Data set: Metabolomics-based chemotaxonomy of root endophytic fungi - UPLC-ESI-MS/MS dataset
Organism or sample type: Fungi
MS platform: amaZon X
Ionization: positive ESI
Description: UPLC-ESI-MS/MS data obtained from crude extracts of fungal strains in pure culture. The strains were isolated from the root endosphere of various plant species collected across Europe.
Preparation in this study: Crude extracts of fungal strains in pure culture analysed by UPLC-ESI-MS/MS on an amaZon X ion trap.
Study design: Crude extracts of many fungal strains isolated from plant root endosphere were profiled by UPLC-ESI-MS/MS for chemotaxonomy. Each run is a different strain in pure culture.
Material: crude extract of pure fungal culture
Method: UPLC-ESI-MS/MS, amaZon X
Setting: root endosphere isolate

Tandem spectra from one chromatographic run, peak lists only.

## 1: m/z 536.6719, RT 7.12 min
- > 20 %: 356.346 / 374.363 / 375.379
- ≤ 20 %: 338.391 / 357.335 / 376.359 / 422.362 / 440.322 / 482.266 / 500.382 / 518.348 / 519.420

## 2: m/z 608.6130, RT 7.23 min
- > 20 %: 446.343 / 447.366
- ≤ 20 %: 387.363 / 398.287 / 428.360 / 429.291 / 445.255 / 448.350 / 549.378 / 560.318 / 572.349 / 573.424 / 578.300 / 589.341 / 590.304 / 591.167 / 591.443 / 592.253

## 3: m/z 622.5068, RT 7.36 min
- > 20 %: 442.392 / 460.371 / 461.421 / 586.350 / 603.329 / 604.323 / 605.300
- ≤ 20 %: 459.203 / 560.369 / 561.405 / 564.223 / 569.978 / 576.435 / 578.370 / 585.405 / 587.302 / 606.122 / 614.698

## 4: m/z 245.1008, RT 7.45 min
- > 20 %: 147.147 / 164.959 / 172.977 / 187.113 / 190.209 / 198.866 / 200.053 / 200.928 / 211.822 / 216.045 / 217.091 / 225.159 / 226.115 / 227.164
- ≤ 20 %: 165.217 / 179.990 / 202.022 / 209.147

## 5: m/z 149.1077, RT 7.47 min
- > 20 %: 120.928 / 129.930 / 130.975 / 131.928

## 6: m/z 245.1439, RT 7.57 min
- > 20 %: 120.114 / 130.939 / 133.147 / 144.030 / 147.084 / 161.106 / 171.897 / 173.055 / 184.218 / 186.139 / 187.206 / 188.023 / 206.966 / 217.088 / 225.169 / 226.022

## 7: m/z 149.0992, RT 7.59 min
- > 20 %: 105.077 / 131.060
- ≤ 20 %: 128.956 / 130.080 / 131.954

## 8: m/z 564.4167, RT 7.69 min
- > 20 %: 384.360 / 402.357 / 403.370
- ≤ 20 %: 366.387 / 385.349 / 401.317 / 468.380 / 480.345 / 492.412 / 510.336 / 528.402 / 529.322 / 546.347 / 547.292

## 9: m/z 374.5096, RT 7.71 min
- > 20 %: 338.334 / 356.321 / 357.348
- ≤ 20 %: 261.072 / 303.254 / 339.366

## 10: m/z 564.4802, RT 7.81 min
- > 20 %: 401.239 / 402.339 / 403.336 / 545.294
- ≤ 20 %: 366.365 / 383.219 / 384.314 / 385.311 / 399.186 / 400.340 / 465.111 / 510.335 / 517.205 / 519.314 / 528.392 / 546.054 / 546.340 / 547.170

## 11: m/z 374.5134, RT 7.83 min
- > 20 %: 319.299 / 338.289 / 356.315 / 357.294
- ≤ 20 %: 135.122 / 261.150 / 263.095 / 301.333 / 320.312 / 321.271 / 337.284 / 339.292 / 355.202

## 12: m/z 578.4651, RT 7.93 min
- > 20 %: 416.330 / 417.284
- ≤ 20 %: 380.380 / 398.394 / 399.417

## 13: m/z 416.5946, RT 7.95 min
- > 20 %: 380.369 / 381.352 / 398.327 / 399.303

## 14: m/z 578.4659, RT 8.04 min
- > 20 %: 416.340 / 417.332
- ≤ 20 %: 380.362 / 398.378 / 399.344

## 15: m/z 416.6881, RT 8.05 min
- > 20 %: 380.368 / 398.349 / 401.148
- ≤ 20 %: 201.083 / 329.097 / 381.342 / 382.325 / 399.304 / 400.403

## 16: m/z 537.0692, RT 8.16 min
- > 20 %: 339.284 / 375.269
- ≤ 20 %: 303.273 / 321.281 / 340.285 / 374.427 / 374.787 / 375.988 / 376.271

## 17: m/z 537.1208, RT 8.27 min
- > 20 %: 339.351 / 375.266
- ≤ 20 %: 303.321 / 321.347 / 340.353 / 357.350 / 375.723 / 376.236

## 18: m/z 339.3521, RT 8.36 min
- > 20 %: 123.151 / 303.253 / 321.281
- ≤ 20 %: 109.137 / 121.138 / 125.140 / 135.115 / 137.162 / 149.164 / 151.153 / 163.116 / 165.165 / 177.190 / 179.175 / 207.136 / 219.208 / 304.300 / 322.364

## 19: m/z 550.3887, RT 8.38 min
- > 20 %: 311.287 / 388.268 / 389.305 / 532.274
- ≤ 20 %: 275.231 / 293.281 / 294.170 / 312.276 / 370.394 / 387.202 / 488.024 / 491.218 / 513.276 / 529.505 / 531.147 / 533.241 / 534.136 / 540.690

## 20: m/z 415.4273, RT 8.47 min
- > 20 %: 119.114 / 295.063
- ≤ 20 %: 120.121 / 127.020 / 133.056 / 151.051 / 247.132 / 258.923 / 277.060 / 279.073 / 296.106 / 397.155 / 398.149

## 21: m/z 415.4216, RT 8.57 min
- > 20 %: 119.114 / 295.032
- ≤ 20 %: 117.111 / 120.123 / 127.035 / 133.100 / 247.049 / 259.046 / 277.065 / 279.045 / 296.098 / 397.134 / 398.187

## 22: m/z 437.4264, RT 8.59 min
- > 20 %: 303.078
- ≤ 20 %: 242.970 / 258.979 / 273.053 / 285.014 / 295.081 / 299.204 / 304.074 / 305.095 / 309.290 / 322.147 / 377.063 / 397.085 / 403.214 / 407.085 / 417.373 / 419.261 / 421.252

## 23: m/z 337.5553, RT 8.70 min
- > 20 %: 301.286 / 319.275
- ≤ 20 %: 109.118 / 123.109 / 135.117 / 137.094 / 149.173 / 163.186 / 179.134 / 189.132 / 191.132 / 205.236 / 219.206 / 241.085 / 255.142 / 281.153 / 302.298 / 320.240

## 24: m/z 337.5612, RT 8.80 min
- > 20 %: 301.263 / 319.278
- ≤ 20 %: 121.159 / 123.164 / 135.134 / 137.180 / 149.176 / 189.024 / 205.126 / 219.199 / 227.170 / 231.071 / 241.231 / 249.089 / 255.182 / 267.052 / 302.191 / 320.359

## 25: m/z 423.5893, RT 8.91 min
- > 20 %: 379.274 / 380.248
- ≤ 20 %: 253.171 / 281.159 / 351.314 / 377.301 / 405.216 / 406.268 / 407.242

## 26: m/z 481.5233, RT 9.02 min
- > 20 %: 463.245 / 464.250
- ≤ 20 %: 294.264 / 419.235 / 445.232 / 461.237 / 462.234 / 465.255

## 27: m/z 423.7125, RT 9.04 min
- > 20 %: 379.260 / 380.271
- ≤ 20 %: 253.138 / 281.169 / 351.246 / 405.254 / 406.212 / 407.259

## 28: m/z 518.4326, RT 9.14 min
- > 20 %: 184.074 / 500.297 / 501.264
- ≤ 20 %: 472.076 / 481.324 / 499.120

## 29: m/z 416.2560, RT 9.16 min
- > 20 %: 119.106 / 380.304 / 398.341
- ≤ 20 %: 133.108 / 247.045 / 259.136 / 279.123 / 289.040 / 294.695 / 295.020 / 369.183 / 378.307 / 381.451 / 396.330 / 397.236 / 399.304

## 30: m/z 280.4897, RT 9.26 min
- > 20 %: 245.190 / 263.200 / 264.220
- ≤ 20 %: 121.123 / 135.163 / 147.106 / 149.149 / 151.167 / 161.141 / 163.155 / 165.159 / 175.143 / 179.215 / 189.164 / 198.217 / 203.174 / 246.229 / 262.279
